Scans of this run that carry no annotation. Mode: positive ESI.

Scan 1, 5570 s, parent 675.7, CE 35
| m/z | rel. int. |
|---|---|
| 657.4 | 100 |
| 658.5 | 50 |
| 616.4 | 29 |
| 629.1 | 29 |
| 265.4 | 27 |
| 631.7 | 26 |
| 617.8 | 25 |
| 252.7 | 22 |
| 459.4 | 22 |
| 488.4 | 20 |
| 640.5 | 19 |
| 377.2 | 17 |
| 531.1 | 16 |
| 486.5 | 16 |
| 587.2 | 16 |
| 228.6 | 15 |
| 433.4 | 13 |
| 275.4 | 13 |
| 444.1 | 13 |
| 541.5 | 13 |
| 523.8 | 13 |
| 643.9 | 12 |
| 585.9 | 12 |
| 375.3 | 12 |
| 413.1 | 12 |
| 407.0 | 11 |
| 417.2 | 11 |
| 622.4 | 11 |
| 574.6 | 11 |
| 259.5 | 11 |
| 578.9 | 11 |
| 361.2 | 11 |
| 403.1 | 11 |
| 621.2 | 10 |
| 362.5 | 9 |
| 597.4 | 9 |

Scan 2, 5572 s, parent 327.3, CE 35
| m/z | rel. int. |
|---|---|
| 310.2 | 100 |
| 250.2 | 8 |
| 282.2 | 6 |
| 214.1 | 5 |
| 292.3 | 5 |
| 228.0 | 4 |
| 213.0 | 3 |
| 143.0 | 3 |
| 128.9 | 3 |
| 300.0 | 3 |
| 109.0 | 3 |
| 249.3 | 2 |

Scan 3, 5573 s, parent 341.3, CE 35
| m/z | rel. int. |
|---|---|
| 323.3 | 100 |
| 199.0 | 14 |
| 247.2 | 9 |
| 173.1 | 6 |
| 295.2 | 5 |
| 305.2 | 5 |
| 168.9 | 4 |
| 148.9 | 4 |
| 135.0 | 4 |
| 159.0 | 4 |
| 123.0 | 3 |
| 107.0 | 3 |
| 142.9 | 3 |
| 183.1 | 3 |
| 120.9 | 3 |
| 313.2 | 2 |
| 299.2 | 2 |
| 211.0 | 2 |
| 161.1 | 2 |
| 156.9 | 2 |
| 245.3 | 2 |

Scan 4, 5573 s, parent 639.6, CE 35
| m/z | rel. int. |
|---|---|
| 621.4 | 100 |
| 389.3 | 79 |
| 406.7 | 40 |
| 611.5 | 19 |
| 371.3 | 19 |
| 579.3 | 15 |
| 603.2 | 13 |
| 622.4 | 11 |
| 387.3 | 10 |
| 189.1 | 9 |
| 289.0 | 9 |
| 293.1 | 9 |
| 425.3 | 8 |
| 369.0 | 8 |
| 421.3 | 8 |
| 302.4 | 7 |
| 503.4 | 7 |
| 287.0 | 7 |
| 419.4 | 7 |
| 595.4 | 6 |
| 397.2 | 6 |
| 549.6 | 6 |
| 373.3 | 5 |
| 487.2 | 5 |
| 379.4 | 5 |
| 433.1 | 5 |
| 233.2 | 4 |
| 560.0 | 4 |
| 295.1 | 4 |
| 512.2 | 4 |
| 598.2 | 4 |
| 359.3 | 4 |
| 448.8 | 4 |
| 479.3 | 4 |
| 378.5 | 4 |
| 351.2 | 4 |

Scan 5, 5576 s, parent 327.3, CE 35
| m/z | rel. int. |
|---|---|
| 310.2 | 100 |
| 282.2 | 6 |
| 250.2 | 5 |
| 214.1 | 4 |
| 292.2 | 4 |
| 228.1 | 4 |
| 129.0 | 3 |
| 143.8 | 3 |

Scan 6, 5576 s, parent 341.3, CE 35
| m/z | rel. int. |
|---|---|
| 325.2 | 100 |
| 301.1 | 6 |
| 109.0 | 5 |
| 307.2 | 4 |
| 123.0 | 4 |
| 175.0 | 3 |
| 151.1 | 3 |
| 111.0 | 3 |
| 137.1 | 3 |
| 249.1 | 3 |
| 159.0 | 2 |
| 282.9 | 2 |
| 247.2 | 2 |
| 311.5 | 2 |
| 200.9 | 2 |

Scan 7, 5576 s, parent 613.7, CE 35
| m/z | rel. int. |
|---|---|
| 595.5 | 100 |
| 549.3 | 42 |
| 567.4 | 35 |
| 510.9 | 32 |
| 465.1 | 29 |
| 553.0 | 26 |
| 511.8 | 25 |
| 596.4 | 25 |
| 437.2 | 25 |
| 483.4 | 23 |
| 570.2 | 22 |
| 577.2 | 20 |
| 514.6 | 20 |
| 582.3 | 20 |
| 525.3 | 19 |
| 307.4 | 19 |
| 467.3 | 19 |
| 349.1 | 18 |
| 572.1 | 18 |
| 309.2 | 18 |
| 481.2 | 17 |
| 550.2 | 17 |
| 322.9 | 15 |
| 351.2 | 15 |
| 377.1 | 15 |
| 569.0 | 15 |
| 209.2 | 14 |
| 335.1 | 14 |
| 309.9 | 14 |
| 578.2 | 14 |
| 308.4 | 13 |
| 361.3 | 12 |
| 313.4 | 12 |
| 523.6 | 12 |
| 496.2 | 12 |
| 493.4 | 10 |

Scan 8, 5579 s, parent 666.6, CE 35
| m/z | rel. int. |
|---|---|
| 648.0 | 100 |
| 341.4 | 67 |
| 325.2 | 55 |
| 631.1 | 46 |
| 527.5 | 42 |
| 565.5 | 39 |
| 448.4 | 38 |
| 497.5 | 34 |
| 473.6 | 34 |
| 311.4 | 31 |
| 433.0 | 30 |
| 606.4 | 29 |
| 349.1 | 27 |
| 450.8 | 27 |
| 578.2 | 26 |
| 609.5 | 25 |
| 633.2 | 24 |
| 376.4 | 22 |
| 465.4 | 22 |
| 519.3 | 22 |
| 617.2 | 21 |
| 491.6 | 21 |
| 469.5 | 21 |
| 560.4 | 21 |
| 370.1 | 20 |
| 579.1 | 20 |
| 481.3 | 19 |
| 554.4 | 18 |
| 282.5 | 18 |
| 592.3 | 18 |
| 367.1 | 17 |
| 213.1 | 17 |
| 649.4 | 17 |
| 459.2 | 16 |
| 498.4 | 15 |
| 254.6 | 15 |

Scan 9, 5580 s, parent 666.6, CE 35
| m/z | rel. int. |
|---|---|
| 649.5 | 100 |
| 650.4 | 14 |
| 391.4 | 13 |
| 451.3 | 13 |
| 593.4 | 11 |
| 343.4 | 10 |
| 630.6 | 10 |
| 505.3 | 10 |
| 651.7 | 10 |
| 487.2 | 9 |
| 515.4 | 9 |
| 623.2 | 9 |
| 428.9 | 9 |
| 529.3 | 8 |
| 400.3 | 8 |
| 581.3 | 7 |
| 637.3 | 6 |
| 617.3 | 6 |
| 308.9 | 6 |
| 547.1 | 6 |
| 399.4 | 5 |
| 238.5 | 5 |
| 622.0 | 5 |
| 262.9 | 5 |
| 488.0 | 5 |
| 447.5 | 5 |
| 302.0 | 5 |
| 537.4 | 5 |
| 207.0 | 4 |
| 388.4 | 4 |
| 519.5 | 4 |
| 576.4 | 4 |
| 443.3 | 4 |
| 291.1 | 4 |
| 465.7 | 4 |
| 471.3 | 4 |

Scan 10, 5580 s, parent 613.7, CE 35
| m/z | rel. int. |
|---|---|
| 596.3 | 100 |
| 595.3 | 73 |
| 572.1 | 65 |
| 487.3 | 47 |
| 578.3 | 43 |
| 567.5 | 31 |
| 523.2 | 31 |
| 495.3 | 21 |
| 507.3 | 20 |
| 269.1 | 18 |
| 363.3 | 18 |
| 555.6 | 18 |
| 501.9 | 17 |
| 235.2 | 17 |
| 367.0 | 17 |
| 539.6 | 17 |
| 276.4 | 17 |
| 493.5 | 16 |
| 525.6 | 15 |
| 469.5 | 15 |
| 283.1 | 15 |
| 525.0 | 15 |
| 564.0 | 14 |
| 465.6 | 14 |
| 509.6 | 13 |
| 541.7 | 13 |
| 295.2 | 12 |
| 335.3 | 12 |
| 409.2 | 12 |
| 273.4 | 11 |
| 598.1 | 11 |
| 307.3 | 11 |
| 521.6 | 10 |
| 429.4 | 10 |
| 482.6 | 10 |
| 577.3 | 10 |

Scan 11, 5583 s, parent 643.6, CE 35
| m/z | rel. int. |
|---|---|
| 625.0 | 100 |
| 289.2 | 48 |
| 597.1 | 36 |
| 551.2 | 34 |
| 625.8 | 31 |
| 336.3 | 30 |
| 583.5 | 28 |
| 367.3 | 25 |
| 365.0 | 21 |
| 430.3 | 21 |
| 235.4 | 18 |
| 385.5 | 17 |
| 525.4 | 17 |
| 595.2 | 17 |
| 335.6 | 16 |
| 590.3 | 16 |
| 323.1 | 16 |
| 352.2 | 15 |
| 483.2 | 15 |
| 500.4 | 14 |
| 453.4 | 13 |
| 478.0 | 13 |
| 541.2 | 13 |
| 391.3 | 13 |
| 233.0 | 12 |
| 411.2 | 12 |
| 319.8 | 11 |
| 504.7 | 11 |
| 580.8 | 11 |
| 558.6 | 11 |
| 377.9 | 11 |
| 329.4 | 11 |
| 555.5 | 11 |
| 608.2 | 10 |
| 355.4 | 10 |
| 417.3 | 10 |

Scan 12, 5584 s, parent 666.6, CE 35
| m/z | rel. int. |
|---|---|
| 649.3 | 100 |
| 649.9 | 48 |
| 477.4 | 23 |
| 607.6 | 23 |
| 255.1 | 17 |
| 397.2 | 17 |
| 609.8 | 16 |
| 469.4 | 13 |
| 573.0 | 12 |
| 312.3 | 12 |
| 497.9 | 11 |
| 623.3 | 11 |
| 409.2 | 10 |
| 392.8 | 10 |
| 342.3 | 9 |
| 554.2 | 9 |
| 439.4 | 8 |
| 447.1 | 8 |
| 349.6 | 8 |
| 339.4 | 8 |
| 521.0 | 8 |
| 328.4 | 8 |
| 517.0 | 8 |
| 525.3 | 8 |
| 536.9 | 8 |
| 311.1 | 7 |
| 435.8 | 7 |
| 451.4 | 7 |
| 369.2 | 7 |
| 620.2 | 7 |
| 429.3 | 7 |
| 335.3 | 7 |
| 539.5 | 6 |
| 587.5 | 6 |
| 575.7 | 6 |
| 431.1 | 6 |

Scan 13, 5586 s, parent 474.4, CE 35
| m/z | rel. int. |
|---|---|
| 456.4 | 100 |
| 236.2 | 12 |

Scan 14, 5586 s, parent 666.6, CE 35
| m/z | rel. int. |
|---|---|
| 648.3 | 100 |
| 610.2 | 51 |
| 649.3 | 51 |
| 630.4 | 42 |
| 416.1 | 38 |
| 609.5 | 33 |
| 604.5 | 27 |
| 625.4 | 25 |
| 195.0 | 22 |
| 432.0 | 22 |
| 247.2 | 20 |
| 410.3 | 20 |
| 652.0 | 20 |
| 634.5 | 20 |
| 566.5 | 20 |
| 500.5 | 19 |
| 562.3 | 17 |
| 639.7 | 16 |
| 335.3 | 16 |
| 446.3 | 16 |
| 328.2 | 16 |
| 377.2 | 15 |
| 311.5 | 15 |
| 366.9 | 15 |
| 456.5 | 14 |
| 215.5 | 14 |
| 402.3 | 13 |
| 598.9 | 12 |
| 306.4 | 12 |
| 615.2 | 12 |
| 350.9 | 12 |
| 617.6 | 12 |
| 358.0 | 12 |
| 392.1 | 12 |
| 399.5 | 11 |
| 600.2 | 11 |

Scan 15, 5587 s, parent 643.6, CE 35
| m/z | rel. int. |
|---|---|
| 625.4 | 100 |
| 585.3 | 88 |
| 599.5 | 49 |
| 607.7 | 45 |
| 374.5 | 42 |
| 195.1 | 42 |
| 330.9 | 41 |
| 601.8 | 36 |
| 451.5 | 36 |
| 267.2 | 33 |
| 348.4 | 30 |
| 541.3 | 27 |
| 581.4 | 25 |
| 539.3 | 25 |
| 551.3 | 25 |
| 555.3 | 24 |
| 429.0 | 23 |
| 643.3 | 22 |
| 371.1 | 21 |
| 583.7 | 21 |
| 542.7 | 20 |
| 403.7 | 19 |
| 288.4 | 19 |
| 608.4 | 19 |
| 364.1 | 18 |
| 389.1 | 18 |
| 606.7 | 18 |
| 261.1 | 18 |
| 515.2 | 17 |
| 594.3 | 15 |
| 409.5 | 15 |
| 567.2 | 14 |
| 540.1 | 14 |
| 598.1 | 14 |
| 425.5 | 14 |
| 287.1 | 14 |

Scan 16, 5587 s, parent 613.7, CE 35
| m/z | rel. int. |
|---|---|
| 595.3 | 100 |
| 572.2 | 79 |
| 596.2 | 45 |
| 581.6 | 26 |
| 309.3 | 26 |
| 461.2 | 26 |
| 539.3 | 25 |
| 439.6 | 24 |
| 553.2 | 23 |
| 507.2 | 18 |
| 310.5 | 18 |
| 397.1 | 17 |
| 584.4 | 17 |
| 465.5 | 16 |
| 570.0 | 16 |
| 531.9 | 15 |
| 554.3 | 15 |
| 442.0 | 14 |
| 557.1 | 13 |
| 424.8 | 13 |
| 253.1 | 13 |
| 266.9 | 13 |
| 210.1 | 12 |
| 409.3 | 12 |
| 597.1 | 12 |
| 567.6 | 12 |
| 527.1 | 12 |
| 280.2 | 11 |
| 401.1 | 11 |
| 381.2 | 11 |
| 509.9 | 10 |
| 235.2 | 10 |
| 283.2 | 10 |
| 341.0 | 10 |
| 375.0 | 9 |
| 293.1 | 9 |

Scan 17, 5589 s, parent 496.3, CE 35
| m/z | rel. int. |
|---|---|
| 478.4 | 100 |
| 184.1 | 37 |
| 409.4 | 6 |

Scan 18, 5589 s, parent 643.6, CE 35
| m/z | rel. int. |
|---|---|
| 625.5 | 100 |
| 607.1 | 49 |
| 421.1 | 31 |
| 545.4 | 24 |
| 597.5 | 23 |
| 615.2 | 22 |
| 419.4 | 20 |
| 340.2 | 19 |
| 459.3 | 19 |
| 471.2 | 18 |
| 551.2 | 16 |
| 567.5 | 16 |
| 296.9 | 15 |
| 336.4 | 15 |
| 479.5 | 15 |
| 600.6 | 15 |
| 370.8 | 14 |
| 566.2 | 14 |
| 291.4 | 14 |
| 489.5 | 14 |
| 211.2 | 13 |
| 608.3 | 12 |
| 255.5 | 11 |
| 380.2 | 11 |
| 475.5 | 11 |
| 455.1 | 10 |
| 486.4 | 10 |
| 531.4 | 10 |
| 547.7 | 10 |
| 509.5 | 10 |
| 537.6 | 10 |
| 309.5 | 10 |
| 349.1 | 10 |
| 335.4 | 10 |
| 483.2 | 10 |
| 626.6 | 9 |

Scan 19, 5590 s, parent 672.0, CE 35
| m/z | rel. int. |
|---|---|
| 653.4 | 100 |
| 654.3 | 24 |
| 640.4 | 24 |
| 395.5 | 20 |
| 611.3 | 17 |
| 417.6 | 14 |
| 399.2 | 13 |
| 621.1 | 13 |
| 613.5 | 12 |
| 625.7 | 11 |
| 637.3 | 11 |
| 423.2 | 11 |
| 641.9 | 11 |
| 585.4 | 10 |
| 291.5 | 10 |
| 586.2 | 10 |
| 608.5 | 10 |
| 610.6 | 9 |
| 251.2 | 9 |
| 635.6 | 9 |
| 503.4 | 8 |
| 572.3 | 7 |
| 341.3 | 7 |
| 461.5 | 7 |
| 253.2 | 7 |
| 497.4 | 7 |
| 469.4 | 7 |
| 265.3 | 6 |
| 324.9 | 6 |
| 575.8 | 6 |
| 335.3 | 6 |
| 334.3 | 5 |
| 408.2 | 5 |
| 339.3 | 5 |
| 492.4 | 5 |
| 614.2 | 5 |

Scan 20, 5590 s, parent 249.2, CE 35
| m/z | rel. int. |
|---|---|
| 173.0 | 100 |
| 114.9 | 37 |
| 231.1 | 26 |
| 116.9 | 12 |
| 137.0 | 8 |
| 175.0 | 8 |
| 109.0 | 7 |
| 100.8 | 6 |
| 193.0 | 5 |
| 203.2 | 5 |
| 191.0 | 5 |
| 81.0 | 4 |
| 189.0 | 3 |
| 150.9 | 3 |
| 95.0 | 3 |
| 133.0 | 3 |
| 207.0 | 3 |
| 179.2 | 3 |
| 161.0 | 3 |
| 122.8 | 3 |
| 213.2 | 2 |
| 165.1 | 2 |
| 205.3 | 2 |
| 216.1 | 2 |

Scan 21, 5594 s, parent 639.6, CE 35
| m/z | rel. int. |
|---|---|
| 621.5 | 100 |
| 389.2 | 65 |
| 406.5 | 41 |
| 371.4 | 37 |
| 387.2 | 36 |
| 611.4 | 30 |
| 551.0 | 29 |
| 407.2 | 24 |
| 565.6 | 17 |
| 579.2 | 14 |
| 509.3 | 14 |
| 477.5 | 13 |
| 603.3 | 13 |
| 205.0 | 11 |
| 249.1 | 11 |
| 604.3 | 10 |
| 329.4 | 10 |
| 286.9 | 9 |
| 475.1 | 9 |
| 369.3 | 9 |
| 465.9 | 8 |
| 189.1 | 8 |
| 255.3 | 8 |
| 471.3 | 8 |
| 451.2 | 7 |
| 505.5 | 7 |
| 315.2 | 7 |
| 343.4 | 7 |
| 439.3 | 7 |
| 221.2 | 6 |
| 411.1 | 6 |
| 615.6 | 6 |
| 395.3 | 6 |
| 465.1 | 6 |
| 367.4 | 6 |
| 454.6 | 6 |

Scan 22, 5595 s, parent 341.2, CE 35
| m/z | rel. int. |
|---|---|
| 323.2 | 100 |
| 173.0 | 10 |
| 247.3 | 8 |
| 305.2 | 8 |
| 295.1 | 5 |
| 135.0 | 5 |
| 121.0 | 4 |
| 158.9 | 4 |
| 142.8 | 4 |
| 149.0 | 3 |
| 183.0 | 3 |
| 245.1 | 3 |
| 169.0 | 3 |
| 109.0 | 3 |
| 209.1 | 3 |
| 116.9 | 2 |
| 156.9 | 2 |
| 133.0 | 2 |
| 163.1 | 2 |
| 299.4 | 2 |

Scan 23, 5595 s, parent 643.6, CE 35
| m/z | rel. int. |
|---|---|
| 459.3 | 100 |
| 626.5 | 33 |
| 627.1 | 27 |
| 608.2 | 22 |
| 327.2 | 16 |
| 259.0 | 15 |
| 336.3 | 15 |
| 545.0 | 14 |
| 221.3 | 13 |
| 457.1 | 13 |
| 580.8 | 11 |
| 595.0 | 9 |
| 625.6 | 9 |
| 498.0 | 9 |
| 335.3 | 9 |
| 525.4 | 8 |
| 585.4 | 8 |
| 598.3 | 8 |
| 453.2 | 7 |
| 485.4 | 7 |
| 511.5 | 7 |
| 475.1 | 7 |
| 609.1 | 6 |
| 389.5 | 6 |
| 437.3 | 6 |
| 464.0 | 6 |
| 552.9 | 6 |
| 617.5 | 6 |
| 584.1 | 5 |
| 201.1 | 5 |
| 461.4 | 5 |
| 401.3 | 5 |
| 371.8 | 5 |
| 643.6 | 5 |
| 293.1 | 5 |
| 415.3 | 4 |

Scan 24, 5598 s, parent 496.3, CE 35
| m/z | rel. int. |
|---|---|
| 478.4 | 100 |
| 184.0 | 38 |
| 409.4 | 12 |
| 393.2 | 2 |

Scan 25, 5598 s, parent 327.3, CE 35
| m/z | rel. int. |
|---|---|
| 310.2 | 100 |
| 214.1 | 6 |
| 282.3 | 5 |
| 292.2 | 5 |
| 250.1 | 3 |
| 228.2 | 3 |
| 300.2 | 3 |
| 143.0 | 3 |
| 200.1 | 2 |
| 155.1 | 2 |
| 213.0 | 2 |

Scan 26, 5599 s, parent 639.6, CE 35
| m/z | rel. int. |
|---|---|
| 621.4 | 100 |
| 389.3 | 39 |
| 371.3 | 20 |
| 369.2 | 20 |
| 406.7 | 19 |
| 387.2 | 19 |
| 386.5 | 11 |
| 341.3 | 10 |
| 576.2 | 9 |
| 349.2 | 8 |
| 579.4 | 8 |
| 521.3 | 6 |
| 565.0 | 5 |
| 317.1 | 5 |
| 301.0 | 5 |
| 549.4 | 5 |
| 253.2 | 5 |
| 589.3 | 5 |
| 611.5 | 5 |
| 373.1 | 5 |
| 271.1 | 4 |
| 604.0 | 4 |
| 293.0 | 4 |
| 583.6 | 4 |
| 305.1 | 4 |
| 622.6 | 4 |
| 237.0 | 3 |
| 590.6 | 3 |
| 538.2 | 3 |
| 275.0 | 3 |
| 343.3 | 3 |
| 577.2 | 3 |
| 331.1 | 3 |
| 205.0 | 3 |
| 592.9 | 3 |
| 501.2 | 3 |

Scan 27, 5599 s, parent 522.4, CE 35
| m/z | rel. int. |
|---|---|
| 504.4 | 100 |
| 184.0 | 49 |
| 505.2 | 2 |

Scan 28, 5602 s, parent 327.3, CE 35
| m/z | rel. int. |
|---|---|
| 310.2 | 100 |
| 250.2 | 9 |
| 282.2 | 5 |
| 214.1 | 5 |
| 228.1 | 5 |
| 292.1 | 4 |
| 128.9 | 3 |
| 144.0 | 3 |
| 300.3 | 2 |

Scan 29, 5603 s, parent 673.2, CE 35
| m/z | rel. int. |
|---|---|
| 654.4 | 100 |
| 655.3 | 90 |
| 636.7 | 31 |
| 656.2 | 24 |
| 420.4 | 21 |
| 278.1 | 19 |
| 558.8 | 16 |
| 485.3 | 14 |
| 619.5 | 14 |
| 439.1 | 13 |
| 546.3 | 13 |
| 615.7 | 12 |
| 249.1 | 11 |
| 579.3 | 11 |
| 361.3 | 11 |
| 625.7 | 11 |
| 241.4 | 11 |
| 288.6 | 11 |
| 365.6 | 10 |
| 612.8 | 10 |
| 373.4 | 10 |
| 315.1 | 10 |
| 594.3 | 10 |
| 599.2 | 10 |
| 427.1 | 10 |
| 339.6 | 9 |
| 557.7 | 9 |
| 573.1 | 9 |
| 505.2 | 9 |
| 234.9 | 8 |
| 629.6 | 8 |
| 469.0 | 8 |
| 450.3 | 7 |
| 457.2 | 7 |
| 293.2 | 7 |
| 254.9 | 7 |

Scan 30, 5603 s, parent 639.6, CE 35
| m/z | rel. int. |
|---|---|
| 621.4 | 100 |
| 389.3 | 84 |
| 406.6 | 52 |
| 611.4 | 39 |
| 371.1 | 18 |
| 622.3 | 13 |
| 586.9 | 11 |
| 204.9 | 10 |
| 387.2 | 9 |
| 477.0 | 9 |
| 494.8 | 9 |
| 602.7 | 8 |
| 202.9 | 8 |
| 524.3 | 8 |
| 188.7 | 7 |
| 594.6 | 7 |
| 565.4 | 7 |
| 283.1 | 7 |
| 531.5 | 7 |
| 423.2 | 7 |
| 408.5 | 6 |
| 335.2 | 6 |
| 505.2 | 6 |
| 579.4 | 6 |
| 395.3 | 6 |
| 261.2 | 6 |
| 598.2 | 6 |
| 377.3 | 5 |
| 447.5 | 5 |
| 229.3 | 5 |
| 523.1 | 5 |
| 454.7 | 4 |
| 417.3 | 4 |
| 368.9 | 4 |
| 603.3 | 4 |
| 549.5 | 4 |

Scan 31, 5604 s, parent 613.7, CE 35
| m/z | rel. int. |
|---|---|
| 595.2 | 100 |
| 596.3 | 35 |
| 578.6 | 22 |
| 572.2 | 20 |
| 580.8 | 20 |
| 571.6 | 19 |
| 469.2 | 18 |
| 568.3 | 17 |
| 546.4 | 17 |
| 309.1 | 16 |
| 506.3 | 15 |
| 542.6 | 14 |
| 550.4 | 14 |
| 565.6 | 13 |
| 359.1 | 13 |
| 537.2 | 13 |
| 553.1 | 13 |
| 412.0 | 12 |
| 423.4 | 12 |
| 575.2 | 12 |
| 437.1 | 12 |
| 535.4 | 12 |
| 492.6 | 11 |
| 383.1 | 11 |
| 577.4 | 11 |
| 581.6 | 11 |
| 245.0 | 11 |
| 567.4 | 11 |
| 459.7 | 10 |
| 613.5 | 10 |
| 332.1 | 10 |
| 539.5 | 10 |
| 191.2 | 10 |
| 314.0 | 9 |
| 564.4 | 9 |
| 481.3 | 9 |

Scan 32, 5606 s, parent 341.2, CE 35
| m/z | rel. int. |
|---|---|
| 323.2 | 100 |
| 173.0 | 10 |
| 305.1 | 7 |
| 120.9 | 5 |
| 247.4 | 5 |
| 142.9 | 4 |
| 159.0 | 4 |
| 135.1 | 4 |
| 299.2 | 4 |
| 187.0 | 3 |
| 211.0 | 3 |
| 295.2 | 3 |
| 169.0 | 3 |
| 183.0 | 2 |
| 217.1 | 2 |
| 109.0 | 2 |
| 245.2 | 2 |
| 156.9 | 2 |
| 313.3 | 2 |
| 131.0 | 2 |

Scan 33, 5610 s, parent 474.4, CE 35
| m/z | rel. int. |
|---|---|
| 456.4 | 100 |
| 236.1 | 11 |

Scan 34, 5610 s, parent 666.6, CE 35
| m/z | rel. int. |
|---|---|
| 649.2 | 100 |
| 648.2 | 99 |
| 337.1 | 76 |
| 610.6 | 72 |
| 281.2 | 46 |
| 311.2 | 37 |
| 554.3 | 36 |
| 613.5 | 33 |
| 620.5 | 32 |
| 511.2 | 31 |
| 603.1 | 30 |
| 495.1 | 28 |
| 581.0 | 27 |
| 427.1 | 26 |
| 591.4 | 26 |
| 350.0 | 24 |
| 277.0 | 22 |
| 588.3 | 22 |
| 309.4 | 21 |
| 619.5 | 21 |
| 319.3 | 20 |
| 582.4 | 20 |
| 493.4 | 19 |
| 358.8 | 19 |
| 211.2 | 18 |
| 631.4 | 18 |
| 611.6 | 17 |
| 306.7 | 17 |
| 521.3 | 17 |
| 384.2 | 17 |
| 649.9 | 16 |
| 605.6 | 16 |
| 403.4 | 16 |
| 295.2 | 15 |
| 508.9 | 15 |
| 417.2 | 15 |

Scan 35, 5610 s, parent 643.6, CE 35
| m/z | rel. int. |
|---|---|
| 625.4 | 100 |
| 626.3 | 36 |
| 481.5 | 35 |
| 597.7 | 22 |
| 334.4 | 20 |
| 624.8 | 19 |
| 583.7 | 18 |
| 297.5 | 18 |
| 335.5 | 15 |
| 463.1 | 15 |
| 529.9 | 15 |
| 580.3 | 15 |
| 188.0 | 15 |
| 310.6 | 14 |
| 571.4 | 13 |
| 397.0 | 13 |
| 455.2 | 13 |
| 605.6 | 13 |
| 440.0 | 12 |
| 586.3 | 12 |
| 547.4 | 12 |
| 576.0 | 12 |
| 345.0 | 11 |
| 291.3 | 11 |
| 471.2 | 11 |
| 369.2 | 10 |
| 435.3 | 10 |
| 371.3 | 9 |
| 542.7 | 9 |
| 516.5 | 9 |
| 237.1 | 9 |
| 600.0 | 9 |
| 253.0 | 8 |
| 303.0 | 8 |
| 594.4 | 8 |
| 183.0 | 8 |

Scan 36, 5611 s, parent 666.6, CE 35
| m/z | rel. int. |
|---|---|
| 649.3 | 100 |
| 451.0 | 32 |
| 337.3 | 19 |
| 424.1 | 18 |
| 632.6 | 18 |
| 263.2 | 17 |
| 311.2 | 17 |
| 640.5 | 16 |
| 626.3 | 14 |
| 417.3 | 13 |
| 633.4 | 13 |
| 249.1 | 13 |
| 607.5 | 12 |
| 621.4 | 12 |
| 614.1 | 12 |
| 282.3 | 11 |
| 630.7 | 11 |
| 378.5 | 11 |
| 465.5 | 10 |
| 268.8 | 10 |
| 399.3 | 10 |
| 343.2 | 9 |
| 265.3 | 9 |
| 618.9 | 9 |
| 396.2 | 9 |
| 401.4 | 9 |
| 253.5 | 9 |
| 609.1 | 8 |
| 226.3 | 8 |
| 427.5 | 8 |
| 295.3 | 8 |
| 315.3 | 8 |
| 593.5 | 8 |
| 509.5 | 7 |
| 383.3 | 7 |
| 547.9 | 7 |

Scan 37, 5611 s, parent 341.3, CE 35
| m/z | rel. int. |
|---|---|
| 323.3 | 100 |
| 172.9 | 8 |
| 247.3 | 7 |
| 135.0 | 6 |
| 305.2 | 6 |
| 121.0 | 5 |
| 142.9 | 5 |
| 295.3 | 4 |
| 299.2 | 4 |
| 159.0 | 3 |
| 245.1 | 3 |
| 149.1 | 3 |
| 109.0 | 3 |
| 169.0 | 2 |
| 313.1 | 2 |

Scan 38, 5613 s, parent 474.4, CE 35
| m/z | rel. int. |
|---|---|
| 456.4 | 100 |
| 236.2 | 12 |

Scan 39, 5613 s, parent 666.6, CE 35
| m/z | rel. int. |
|---|---|
| 648.5 | 100 |
| 337.2 | 83 |
| 609.5 | 77 |
| 536.3 | 40 |
| 465.3 | 36 |
| 607.6 | 33 |
| 650.2 | 33 |
| 571.0 | 31 |
| 494.5 | 27 |
| 603.4 | 27 |
| 608.3 | 26 |
| 606.1 | 23 |
| 551.4 | 19 |
| 281.1 | 18 |
| 283.1 | 18 |
| 435.3 | 18 |
| 625.4 | 18 |
| 485.3 | 17 |
| 420.4 | 17 |
| 393.5 | 16 |
| 492.6 | 16 |
| 493.6 | 16 |
| 591.2 | 16 |
| 223.1 | 16 |
| 533.0 | 15 |
| 419.3 | 15 |
| 635.6 | 14 |
| 610.3 | 13 |
| 553.2 | 13 |
| 406.1 | 12 |
| 631.0 | 12 |
| 638.9 | 12 |
| 359.3 | 11 |
| 371.5 | 11 |
| 444.2 | 11 |
| 518.1 | 11 |

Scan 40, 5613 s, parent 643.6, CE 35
| m/z | rel. int. |
|---|---|
| 626.3 | 100 |
| 625.2 | 61 |
| 496.5 | 45 |
| 335.3 | 43 |
| 339.0 | 41 |
| 509.0 | 34 |
| 401.2 | 34 |
| 597.5 | 34 |
| 387.3 | 33 |
| 309.2 | 30 |
| 418.0 | 30 |
| 569.2 | 28 |
| 607.9 | 28 |
| 612.5 | 25 |
| 347.1 | 23 |
| 267.0 | 21 |
| 537.3 | 20 |
| 395.4 | 19 |
| 278.2 | 18 |
| 371.1 | 17 |
| 441.1 | 15 |
| 596.8 | 15 |
| 580.3 | 15 |
| 525.7 | 14 |
| 465.9 | 14 |
| 584.2 | 13 |
| 241.1 | 13 |
| 389.6 | 12 |
| 423.5 | 12 |
| 211.2 | 12 |
| 190.3 | 11 |
| 191.3 | 11 |
| 552.2 | 11 |
| 273.2 | 11 |
| 373.4 | 11 |
| 381.4 | 10 |

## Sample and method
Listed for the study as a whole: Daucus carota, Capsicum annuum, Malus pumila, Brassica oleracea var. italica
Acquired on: LTQ-FT (Thermo Fisher Scientific)
Sample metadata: tissue: root; isolate: KDRI2022_SE62_KP003; organism: Daucus carota
Study: LC-MS analysis of 15 vegetables and fruits
